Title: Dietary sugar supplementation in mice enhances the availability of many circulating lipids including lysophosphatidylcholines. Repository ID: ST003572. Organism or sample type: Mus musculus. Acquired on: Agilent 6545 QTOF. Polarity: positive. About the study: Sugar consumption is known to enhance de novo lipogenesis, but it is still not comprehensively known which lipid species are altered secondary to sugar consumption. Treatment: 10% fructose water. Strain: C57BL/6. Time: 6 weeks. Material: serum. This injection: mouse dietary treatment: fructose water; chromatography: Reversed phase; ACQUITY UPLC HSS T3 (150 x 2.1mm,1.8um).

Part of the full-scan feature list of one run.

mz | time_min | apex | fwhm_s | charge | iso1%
319.3 | 6.31 | 6.8e2 | 12 | - | -
412.9 | 6.31 | 4.3e2 | 29 | - | -
358.4 | 6.32 | 8.5e2 | 6 | - | -
658.5 | 6.32 | 8.1e2 | 16 | - | -
508.4 | 6.32 | 5.4e2 | 9 | - | -
440.4 | 6.34 | 4.1e2 | 8 | - | -
892.5 | 6.35 | 4.3e2 | 31 | - | -
489.2 | 6.37 | 1.1e3 | 7 | 1 | 30
377.3 | 6.37 | 3.5e2 | 3 | - | -
533.3 | 6.38 | 4.8e2 | 7 | - | -
214.9 | 6.38 | 3.5e2 | 5 | - | -
321.2 | 6.39 | 7.7e2 | 5 | - | -
484.4 | 6.39 | 3.7e2 | 8 | - | -
591.3 | 6.40 | 1.4e3 | 7 | 1 | 24
430.4 | 6.40 | 8.6e2 | 7 | - | -
511.2 | 6.40 | 8.1e2 | 7 | - | -
506.2 | 6.40 | 7.7e2 | 8 | - | -
820.5 | 6.40 | 3.6e2 | 12 | - | -
1144.7 | 6.41 | 5.2e2 | 144 | - | -
390.9 | 6.41 | 3.9e2 | 7 | - | -
615.5 | 6.42 | 4.6e2 | 14 | - | -
604.4 | 6.42 | 4.3e2 | 4 | - | -
672.4 | 6.42 | 4.0e2 | 12 | - | -
528.9 | 6.43 | 4.4e2 | 23 | - | -
540.4 | 6.43 | 3.7e2 | 5 | - | -
614.5 | 6.44 | 1.1e3 | 12 | - | -
716.4 | 6.44 | 3.7e2 | 19 | - | -
636.4 | 6.47 | 6.3e2 | 11 | - | -
307.3 | 6.47 | 3.9e2 | 12 | - | -
864.5 | 6.47 | 3.5e2 | 6 | - | -
396.4 | 6.47 | 5.4e2 | 5 | - | -
1320.7 | 6.47 | 4.1e2 | 31 | - | -
453.4 | 6.49 | 2.0e3 | 11 | - | -
374.3 | 6.51 | 2.0e3 | 10 | 1 | 23
335.3 | 6.51 | 1.3e3 | 10 | - | -
396.4 | 6.51 | 6.9e2 | 5 | - | -
454.4 | 6.52 | 8.3e2 | 9 | - | -
486.3 | 6.52 | 5.0e2 | 6 | - | -
616.5 | 6.52 | 3.5e2 | 10 | - | -
237.1 | 6.53 | 3.5e2 | 5 | - | -
